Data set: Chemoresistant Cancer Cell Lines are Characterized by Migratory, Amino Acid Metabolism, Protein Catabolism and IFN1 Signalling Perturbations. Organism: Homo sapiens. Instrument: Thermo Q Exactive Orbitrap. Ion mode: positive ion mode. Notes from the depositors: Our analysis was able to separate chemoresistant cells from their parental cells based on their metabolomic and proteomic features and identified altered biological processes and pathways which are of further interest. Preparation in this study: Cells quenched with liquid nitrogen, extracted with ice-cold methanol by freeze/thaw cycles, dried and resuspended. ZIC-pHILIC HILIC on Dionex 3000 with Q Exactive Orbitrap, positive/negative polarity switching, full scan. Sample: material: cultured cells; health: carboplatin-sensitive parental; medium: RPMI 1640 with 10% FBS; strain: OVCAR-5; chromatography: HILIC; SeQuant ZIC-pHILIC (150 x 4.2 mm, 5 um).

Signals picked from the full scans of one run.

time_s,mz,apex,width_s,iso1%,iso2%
932,1014.6553,1.0e6,10,-,-
932,516.7550,1.0e6,26,-,-
932,1118.6223,1.0e6,6,-,-
932,520.7974,1.0e6,16,-,-
932,686.7629,7.7e5,12,-,-
932,788.7354,7.6e5,26,-,-
932,478.8309,7.4e5,24,-,-
932,604.7793,7.2e5,15,-,-
932,700.7079,6.4e5,26,-,-
932,562.8126,5.8e5,19,-,-
933,456.7988,3.5e6,19,-,-
933,664.7821,3.4e6,10,-,-
933,498.8168,3.2e6,23,-,-
933,726.7847,2.9e6,6,-,-
933,666.7798,2.7e6,6,-,-
933,582.7974,2.2e6,20,-,-
933,870.7208,2.2e6,22,-,-
933,458.7957,2.2e6,20,-,-
933,334.8911,2.1e6,22,-,-
933,954.7034,2.1e6,13,-,-
933,786.7392,2.0e6,25,-,-
933,952.7066,1.9e6,20,-,-
933,728.7809,1.9e6,8,-,-
933,896.7433,1.7e6,6,-,-
933,722.7418,1.4e6,19,-,-
933,602.7850,1.3e6,5,-,-
933,808.7203,1.2e6,12,-,-
933,1060.6658,1.1e6,5,-,-
933,1142.6511,8.7e5,5,-,-
933,956.6972,8.4e5,5,-,-
933,646.7958,8.1e5,7,-,-
933,872.7168,7.3e5,13,-,-
934,334.8660,3.2e6,10,-,-
934,978.7300,3.0e6,5,-,-
934,812.7622,3.0e6,6,-,-
934,894.7481,2.6e6,6,-,-
934,378.8554,2.5e6,7,-,-
934,748.7646,2.4e6,5,-,-
934,980.7282,2.3e6,5,-,-
934,418.8742,1.8e6,9,-,-
